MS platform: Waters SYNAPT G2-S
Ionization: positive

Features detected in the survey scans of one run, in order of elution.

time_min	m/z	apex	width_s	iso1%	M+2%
22.47	717.511	6.3e2	74	-	-
22.47	266.196	5.8e2	70	-	-
22.47	774.584	5.6e2	32	-	-
22.47	512.412	5.4e2	53	-	-
22.47	372.657	5.3e2	100	-	-
22.47	188.128	5.2e2	112	-	-
22.47	430.241	4.9e2	24	-	-
22.47	788.622	4.8e2	34	-	-
22.47	847.700	4.5e2	107	-	-
22.53	298.346	7.0e2	169	-	-
22.53	831.694	6.6e2	29	-	-
22.53	652.409	6.3e2	107	-	-
22.53	600.467	6.2e2	82	-	-
22.53	733.544	4.4e2	74	-	-
22.53	820.735	4.3e2	58	-	-
22.53	473.319	4.0e2	29	-	-
22.61	479.274	6.8e2	53	-	-
22.61	814.632	6.4e2	95	-	-
22.61	817.680	6.3e2	29	-	-
22.61	270.217	4.3e2	42	-	-
22.61	796.731	4.3e2	34	-	-
22.67	135.119	6.6e2	46	-	-
22.67	278.108	6.3e2	103	-	-
22.67	759.553	5.8e2	25	-	-
22.67	802.635	5.7e2	70	-	-
22.67	389.195	5.0e2	32	-	-
22.67	101.009	4.7e2	91	-	-
22.67	723.463	4.5e2	128	-	-
22.67	379.136	3.7e2	41	-	-
22.75	561.373	6.9e2	37	-	-
22.75	822.749	5.9e2	112	-	-
22.75	345.165	5.6e2	41	-	-
22.75	365.135	5.3e2	65	-	-
22.75	591.388	5.2e2	24	-	-
22.75	839.658	5.1e2	41	-	-
22.75	473.307	4.7e2	29	-	-
22.75	836.755	4.6e2	32	-	-
22.75	751.568	4.3e2	37	-	-
22.81	332.212	5.5e2	29	-	-
22.81	379.193	5.4e2	66	-	-
